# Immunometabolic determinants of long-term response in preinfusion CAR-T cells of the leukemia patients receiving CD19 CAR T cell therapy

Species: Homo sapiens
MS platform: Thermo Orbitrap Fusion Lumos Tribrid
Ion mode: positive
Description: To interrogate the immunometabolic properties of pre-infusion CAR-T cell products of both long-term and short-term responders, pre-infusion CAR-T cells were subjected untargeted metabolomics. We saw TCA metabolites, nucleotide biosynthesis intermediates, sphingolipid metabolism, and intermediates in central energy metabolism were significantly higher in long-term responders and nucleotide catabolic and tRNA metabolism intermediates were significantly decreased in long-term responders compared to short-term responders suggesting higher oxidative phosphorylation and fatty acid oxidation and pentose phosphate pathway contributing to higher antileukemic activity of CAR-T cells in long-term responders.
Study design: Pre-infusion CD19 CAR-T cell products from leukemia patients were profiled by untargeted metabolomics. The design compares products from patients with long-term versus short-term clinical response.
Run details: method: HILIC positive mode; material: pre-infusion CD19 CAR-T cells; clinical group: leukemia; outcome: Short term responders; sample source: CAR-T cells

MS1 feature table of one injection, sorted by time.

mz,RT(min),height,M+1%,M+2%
152.1183,1.43,9.2e4,-,-
213.1483,1.43,8.7e4,-,-
176.0931,1.44,2.6e5,-,-
192.1244,1.44,2.2e5,-,-
107.0603,1.44,1.9e5,-,-
189.1135,1.44,1.5e5,-,-
231.1354,1.44,1.5e5,-,-
71.0603,1.44,1.2e5,-,-
214.1083,1.44,1.2e5,-,-
139.0977,1.44,1.1e5,-,-
256.1303,1.44,1.1e5,-,-
121.0761,1.44,1.0e5,-,-
126.0913,1.45,9.8e4,-,-
239.1279,1.45,8.9e4,-,-
294.1005,1.46,1.2e5,-,-
125.0835,1.46,1.6e5,-,-
184.1081,1.46,1.5e5,-,-
135.0664,1.46,1.1e5,-,-
220.1333,1.46,9.6e4,-,-
123.0665,1.46,9.3e4,-,-
228.1237,1.46,9.2e4,-,-
230.1396,1.46,8.8e4,-,-
124.0523,1.47,6.4e5,-,-
101.0345,1.47,4.0e5,-,-
96.0556,1.47,2.5e5,-,-
230.1036,1.47,8.8e4,-,-
256.1754,1.48,1.3e5,-,-
217.1046,1.49,8.6e4,-,-
376.2331,1.49,8.6e4,-,-
158.0924,1.50,2.6e5,-,-
123.0497,1.50,1.5e5,-,-
103.0502,1.50,1.1e5,-,-
173.0921,1.50,8.9e4,-,-
123.0591,1.51,2.4e5,-,-
113.1072,1.52,1.0e6,-,-
183.0879,1.52,1.1e5,-,-
782.5690,1.52,1.0e5,-,-
522.3558,1.52,9.1e4,-,-
144.0768,1.53,5.9e5,-,-
244.1909,1.53,4.5e5,21,-
152.0706,1.53,2.7e5,-,-
154.1226,1.53,1.9e5,-,-
125.0596,1.53,1.6e5,-,-
177.1275,1.53,1.4e5,-,-
260.1494,1.53,1.3e5,-,-
311.1853,1.53,1.1e5,-,-
227.1279,1.53,1.1e5,-,-
316.1755,1.53,1.1e5,-,-
227.1835,1.53,1.0e5,-,-
787.6030,1.53,1.0e5,-,-
127.1230,1.53,9.7e4,-,-
352.1421,1.53,9.4e4,-,-
664.4569,1.53,9.3e4,-,-
348.2019,1.53,8.7e4,-,-
271.0146,1.53,8.6e4,-,-
114.0913,1.54,8.9e5,8,-
113.1072,1.55,9.0e5,-,-
169.0858,1.55,2.1e5,-,-
193.1223,1.55,1.4e5,-,-
272.0949,1.55,9.7e4,-,-
124.0523,1.57,8.0e5,-,-
344.2279,1.57,1.9e5,-,-
181.1336,1.57,8.6e4,-,-
131.1623,1.57,8.7e5,-,-
289.0072,1.57,1.7e5,-,-
297.1447,1.57,9.9e4,-,-
220.1193,1.58,9.8e4,-,-
157.1699,1.58,9.7e4,-,-
214.1085,1.58,9.1e4,-,-
100.0586,1.58,8.6e4,-,-
125.1072,1.60,9.3e5,-,-
123.0802,1.60,6.7e5,-,-
217.1196,1.60,1.6e5,-,-
229.1196,1.60,1.6e5,-,-
150.1026,1.60,1.2e5,-,-
223.1330,1.60,1.1e5,-,-
359.1248,1.60,1.0e5,-,-
327.2016,1.60,9.1e4,-,-
110.0712,1.61,9.7e5,-,-
115.0865,1.61,8.1e5,-,-
231.1354,1.61,1.0e5,-,-
127.0501,1.62,8.6e4,-,-
123.0496,1.63,1.4e5,-,-
184.1082,1.63,1.2e5,-,-
239.1280,1.63,9.6e4,-,-
358.2437,1.64,1.2e5,-,-
157.1336,1.64,9.9e4,-,-
190.1088,1.65,2.9e5,-,-
339.3453,1.66,1.1e5,-,-
184.1333,1.66,8.6e4,-,-
184.1697,1.66,8.6e4,-,-
80.0494,1.67,7.4e5,-,-
168.9825,1.67,2.3e5,-,-
396.9789,1.67,1.4e5,-,-
119.0604,1.68,1.8e5,-,-
255.1590,1.68,9.0e4,-,-
272.1857,1.69,1.1e5,-,-
151.9791,1.69,8.8e4,-,-
127.0752,1.69,8.8e4,-,-
167.9984,1.69,8.7e4,-,-
290.1600,1.70,1.8e5,-,-
216.1343,1.70,1.8e5,-,-
227.2119,1.70,1.7e5,-,-
288.0390,1.70,1.5e5,-,-
392.2280,1.70,1.3e5,-,-
220.1696,1.70,1.1e5,-,-
302.1964,1.70,1.0e5,-,-
386.1243,1.70,1.0e5,-,-
207.1590,1.70,9.7e4,-,-
280.2636,1.70,8.7e4,-,-
113.1072,1.71,8.7e5,-,-
254.0241,1.71,1.7e5,-,-
123.0997,1.73,1.0e6,-,-
123.0802,1.73,8.0e5,-,-
178.2837,1.73,4.1e5,-,-
96.0681,1.73,3.1e5,-,-
227.1755,1.73,3.1e5,-,-
72.0444,1.73,1.9e5,-,-
121.0637,1.73,1.8e5,-,-
100.0393,1.73,1.6e5,-,-
274.1650,1.73,1.5e5,-,-
165.1021,1.73,1.2e5,-,-
355.9524,1.73,1.2e5,-,-
196.0040,1.73,1.1e5,-,-
263.0946,1.73,1.0e5,-,-
157.1699,1.73,1.0e5,-,-
181.0860,1.73,9.6e4,-,-
361.9611,1.73,9.3e4,-,-
310.9184,1.73,9.3e4,-,-
126.9719,1.73,9.2e4,-,-
197.1173,1.73,8.6e4,-,-
198.1489,1.74,4.5e5,-,-
165.0909,1.74,1.4e5,-,-
171.1127,1.74,1.1e5,-,-
136.0869,1.75,3.8e5,-,-
86.0793,1.75,3.1e5,-,-
150.1027,1.75,1.4e5,-,-
330.2640,1.75,9.5e4,-,-
139.0977,1.75,9.4e4,-,-
199.1077,1.75,8.7e4,-,-
165.1134,1.75,2.7e5,-,-
137.0821,1.75,2.6e5,-,-
237.1487,1.75,9.9e4,-,-
398.9639,1.75,9.3e4,-,-
167.1291,1.75,8.5e4,-,-
113.1072,1.76,9.3e5,-,-
114.0913,1.76,9.0e5,-,-
151.0976,1.76,3.7e5,-,-
126.1025,1.76,3.7e5,-,-
177.1134,1.76,1.8e5,-,-
224.1282,1.76,1.5e5,-,-
231.1355,1.76,1.4e5,-,-
141.1022,1.76,1.1e5,-,-
256.1755,1.76,1.0e5,-,-
348.2017,1.76,9.6e4,-,-
253.0205,1.77,9.7e5,-,-
170.1175,1.77,5.7e5,-,-
228.2323,1.77,3.9e5,-,-
169.9659,1.77,1.7e5,-,-
316.1756,1.77,1.2e5,-,-
214.9879,1.77,1.2e5,-,-
209.1536,1.77,1.1e5,-,-
732.5532,1.77,1.1e5,-,-
122.1017,1.77,1.1e5,-,-
188.1282,1.77,9.7e4,-,-
202.0888,1.77,9.7e4,-,-
169.1222,1.77,9.6e4,-,-
365.1455,1.77,8.9e4,-,-
226.1803,1.78,6.7e5,16,-
318.1913,1.78,1.5e5,-,-
316.3211,1.78,1.1e5,-,-
182.1653,1.78,9.4e4,-,-
352.1420,1.78,9.3e4,-,-
115.0865,1.79,9.0e5,-,-
394.1536,1.79,1.6e5,-,-
371.1013,1.79,1.2e5,-,-
168.1018,1.79,1.2e5,-,-
113.0345,1.79,1.1e5,-,-
123.0803,1.80,7.4e5,-,-
105.0698,1.80,1.2e5,-,-
251.1278,1.80,9.0e4,-,-
288.1807,1.80,8.8e4,-,-
135.0665,1.81,1.1e5,-,-
295.1905,1.81,1.0e5,-,-
168.1130,1.81,9.7e4,-,-
254.1388,1.81,9.2e4,-,-
192.1020,1.81,8.6e4,-,-
250.0253,1.83,5.4e5,-,-
97.0648,1.83,3.5e5,-,-
210.0091,1.83,3.1e5,-,-
217.1046,1.83,1.6e5,-,-
522.3553,1.83,1.3e5,-,-
214.1227,1.83,1.1e5,-,-
400.3422,1.83,1.1e5,-,-
109.1011,1.84,2.2e5,-,-
336.2018,1.84,2.1e5,-,-
396.3471,1.84,1.8e5,-,-
121.0842,1.84,9.3e4,-,-
482.4052,1.84,9.1e4,-,-
133.1011,1.85,9.9e4,-,-
